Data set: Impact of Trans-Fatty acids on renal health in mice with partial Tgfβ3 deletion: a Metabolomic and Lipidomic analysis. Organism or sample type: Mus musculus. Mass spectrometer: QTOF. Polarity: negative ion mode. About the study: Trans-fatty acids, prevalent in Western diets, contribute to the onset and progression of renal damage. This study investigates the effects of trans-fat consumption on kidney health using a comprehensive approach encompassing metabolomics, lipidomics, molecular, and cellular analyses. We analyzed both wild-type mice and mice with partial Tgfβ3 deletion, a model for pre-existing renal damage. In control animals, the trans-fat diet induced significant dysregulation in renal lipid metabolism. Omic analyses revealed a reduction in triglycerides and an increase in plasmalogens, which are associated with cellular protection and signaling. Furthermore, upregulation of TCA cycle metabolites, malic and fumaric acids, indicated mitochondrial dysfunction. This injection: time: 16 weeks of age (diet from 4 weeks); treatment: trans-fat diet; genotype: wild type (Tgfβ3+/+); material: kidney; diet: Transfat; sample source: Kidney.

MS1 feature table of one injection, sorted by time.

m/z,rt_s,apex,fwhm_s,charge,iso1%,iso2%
774.950,1369,1.7e3,655,-,-,-
676.966,1369,1.6e3,99,-,-,-
1012.928,1369,1.5e3,130,-,-,-
560.977,1369,1.4e3,136,-,-,-
610.974,1369,1.3e3,69,-,-,-
710.966,1369,1.2e3,130,-,-,-
368.978,1369,1.1e3,103,-,-,-
162.839,1369,1.0e3,62,-,-,-
122.933,1369,9.7e2,41,-,-,-
506.973,1369,9.6e2,65,-,-,-
440.978,1369,9.1e2,29,-,-,-
574.968,1370,1.9e3,136,-,-,-
578.968,1370,1.7e3,154,-,-,-
724.954,1370,1.7e3,207,-,-,-
1062.924,1370,1.6e3,39,-,-,-
318.980,1370,1.4e3,189,-,-,-
802.959,1370,9.2e2,32,-,-,-
572.962,1371,2.0e3,200,-,-,-
424.983,1371,1.5e3,139,-,-,-
1090.936,1371,1.2e3,739,-,-,-
606.967,1371,1.1e3,137,-,-,-
579.949,1371,8.9e2,15,-,-,-
629.946,1371,8.8e2,27,-,-,-
592.964,1372,3.0e3,170,-,-,-
642.960,1372,2.1e3,518,-,-,-
428.977,1372,2.0e3,208,-,-,-
624.964,1372,1.8e3,129,-,-,-
180.899,1372,1.7e3,26,-,-,-
145.896,1372,1.1e3,44,-,-,-
432.982,1372,8.7e2,26,-,-,-
600.969,1373,3.8e3,184,-,-,-
626.969,1373,1.7e3,88,-,-,-
404.978,1373,1.6e3,154,-,-,-
726.963,1373,1.6e3,122,-,-,-
412.975,1373,1.5e3,85,-,-,-
372.975,1373,1.4e3,124,-,-,-
225.000,1373,1.1e3,16,-,-,-
203.941,1373,1.0e3,21,-,-,-
1024.948,1373,9.0e2,8,-,-,-
443.977,1374,1.1e3,54,-,-,-
278.987,1375,3.7e3,168,-,-,-
550.973,1375,3.2e3,208,-,-,-
528.971,1375,1.7e3,122,-,-,-
678.961,1375,1.3e3,188,-,-,-
385.981,1375,1.1e3,71,-,-,-
778.955,1376,1.4e3,272,-,-,-
262.860,1376,1.4e3,181,-,-,-
324.885,1376,9.3e2,34,-,-,-
674.959,1377,1.6e3,183,-,-,-
806.973,1377,1.2e3,31,-,-,-
328.983,1378,3.2e3,177,-,-,-
720.959,1378,1.1e3,120,-,-,-
696.968,1379,1.4e3,223,-,-,-
99.945,1379,1.3e3,25,-,-,-
706.961,1379,1.2e3,307,-,-,-
632.971,1379,1.1e3,38,-,-,-
152.902,1379,1.1e3,55,-,-,-
228.990,1380,3.5e3,159,-,-,-
790.957,1380,2.1e3,191,-,-,-
772.949,1380,2.0e3,230,-,-,-
522.967,1380,1.8e3,178,-,-,-
472.968,1380,1.6e3,209,-,-,-
756.957,1380,1.1e3,433,-,-,-
266.152,1380,1.0e3,8,-,-,-
264.999,1380,1.0e3,51,-,-,-
679.942,1380,9.0e2,19,-,-,-
131.996,1381,2.1e3,50,-,-,-
722.952,1381,2.0e3,242,-,-,-
822.945,1381,1.9e3,245,-,-,-
218.985,1382,2.8e3,680,-,-,-
172.991,1382,2.4e3,106,-,-,-
690.964,1382,1.8e3,139,-,-,-
322.887,1382,1.1e3,41,-,-,-
365.890,1382,9.8e2,27,-,-,-
942.947,1382,9.4e2,43,-,-,-
728.959,1383,1.2e3,266,-,-,-
219.967,1383,9.5e2,29,-,-,-
488.828,1383,9.3e2,9,-,-,-
160.977,1384,2.2e3,82,-,-,-
478.975,1384,1.9e3,146,-,-,-
296.990,1384,1.5e3,117,-,-,-
650.965,1385,3.5e3,531,-,-,-
940.947,1385,1.9e3,395,-,-,-
556.970,1385,1.2e3,102,-,-,-
209.927,1385,1.1e3,255,-,-,-
236.928,1385,9.0e2,9,-,-,-
200.941,1385,9.0e2,28,-,-,-
1024.945,1385,8.9e2,10,-,-,-
828.951,1385,8.9e2,89,-,-,-
740.960,1386,2.1e3,156,-,-,-
93.035,1386,1.8e3,80,-,-,-
299.934,1386,1.0e3,77,-,-,-
136.863,1386,1.0e3,20,-,-,-
233.946,1386,9.3e2,19,-,-,-
135.903,1388,2.0e3,99,-,-,-
704.977,1388,1.6e3,210,-,-,-
990.943,1388,1.5e3,654,-,-,-
532.017,1388,1.2e3,121,-,-,-
362.981,1388,9.0e2,7,-,-,-
700.962,1389,3.3e3,566,-,-,-
375.951,1389,1.2e3,94,-,-,-
180.914,1389,1.1e3,19,-,-,-
322.978,1389,9.9e2,110,-,-,-
312.984,1389,9.2e2,25,-,-,-
328.903,1390,1.4e3,58,-,-,-
200.986,1390,1.2e3,104,-,-,-
104.958,1390,9.2e2,10,-,-,-
143.936,1390,9.2e2,16,-,-,-
1072.929,1390,8.7e2,40,-,-,-
1040.940,1391,1.3e3,145,-,-,-
95.952,1392,1.0e3,9,-,-,-
217.952,1393,9.4e2,31,-,-,-
99.945,1394,1.4e3,20,-,-,-
670.963,1395,9.6e2,83,-,-,-
308.981,1396,1.1e3,68,-,-,-
94.920,1396,9.9e2,16,-,-,-
420.841,1397,2.1e3,695,-,-,-
322.895,1397,9.1e2,9,-,-,-
118.980,1398,1.3e3,12,-,-,-
165.979,1398,9.8e2,14,-,-,-
370.002,1399,9.2e2,22,-,-,-
804.971,1400,1.3e3,475,-,-,-
147.011,1400,9.7e2,74,-,-,-
188.948,1402,1.3e3,44,-,-,-
422.971,1403,1.8e3,156,-,-,-
254.933,1404,1.6e3,60,-,-,-
1049.934,1405,9.2e2,43,-,-,-
592.836,1407,9.0e2,34,-,-,-
1050.938,1409,9.7e2,466,1,74,-
186.981,1409,9.7e2,13,-,-,-
114.949,1410,1.0e3,81,-,-,-
129.867,1412,9.2e2,7,-,-,-
852.954,1412,9.1e2,80,-,-,-
151.896,1413,1.1e3,62,-,-,-
160.989,1414,2.4e3,193,-,-,-
160.976,1414,2.1e3,9,-,-,-
1138.921,1414,1.0e3,471,-,-,-
110.978,1415,3.0e3,284,-,-,-
118.980,1415,1.0e3,7,-,-,-
147.963,1417,1.2e3,367,-,-,-
1024.940,1417,9.2e2,30,-,-,-
330.897,1418,1.4e3,221,-,-,-
94.981,1418,1.1e3,41,-,-,-
371.901,1418,9.7e2,57,-,-,-
104.957,1418,9.1e2,16,-,-,-
606.038,1419,1.0e3,59,-,-,-
144.922,1419,9.4e2,8,-,-,-
204.957,1421,1.2e3,12,-,-,-
324.885,1421,1.0e3,28,-,-,-
160.986,1422,2.4e3,6,-,-,-
1144.925,1423,2.9e3,249,-,-,-
174.997,1423,1.0e3,35,-,-,-
752.961,1423,8.7e2,32,-,-,-
178.952,1424,1.3e3,84,-,-,-
254.930,1425,9.9e2,10,-,-,-
290.937,1425,9.7e2,130,-,-,-
129.976,1427,2.5e3,719,-,-,-
143.938,1429,1.2e3,59,-,-,-
188.942,1429,9.0e2,12,-,-,-
94.923,1431,9.7e2,12,-,-,-
160.976,1432,2.6e3,38,-,-,-
95.953,1432,1.0e3,44,-,-,-
118.943,1432,9.7e2,19,-,-,-
806.972,1434,1.1e3,51,-,-,-
375.843,1434,9.2e2,54,-,-,-
163.978,1435,9.7e2,29,-,-,-
94.919,1435,9.6e2,23,-,-,-
157.932,1436,8.9e2,11,-,-,-
180.908,1437,1.5e3,13,-,-,-
225.897,1438,9.5e2,8,-,-,-
1024.930,1439,8.7e2,20,-,-,-
322.889,1440,1.1e3,49,-,-,-
178.977,1441,8.9e2,13,-,-,-
204.942,1442,2.4e3,445,-,-,-
236.929,1442,9.9e2,63,-,-,-
1145.928,1442,8.7e2,134,-,-,-
166.924,1443,1.4e3,94,-,-,-
135.912,1443,1.2e3,7,-,-,-
104.955,1443,1.1e3,22,-,-,-
203.942,1444,1.2e3,100,-,-,-
89.025,1444,1.1e3,22,-,-,-
213.915,1445,9.0e2,13,-,-,-
134.960,1446,9.4e2,17,-,-,-
806.980,1447,1.1e3,10,-,-,-
324.886,1447,1.1e3,20,-,-,-
131.969,1447,9.8e2,42,-,-,-
643.849,1447,9.3e2,27,-,-,-
303.913,1447,8.7e2,99,-,-,-
98.939,1448,1.7e3,361,-,-,-
306.917,1448,1.3e3,265,-,-,-
119.946,1450,8.8e2,10,-,-,-
118.980,1451,9.2e2,7,-,-,-
262.913,1451,9.1e2,14,-,-,-
1054.955,1451,8.7e2,47,-,-,-
160.989,1453,2.5e3,38,-,-,-
786.839,1453,1.0e3,293,-,-,-
222.950,1454,1.0e3,32,-,-,-
213.015,1454,9.6e2,13,-,-,-
146.960,1455,2.0e3,6,-,-,-
129.867,1455,1.2e3,27,-,-,-
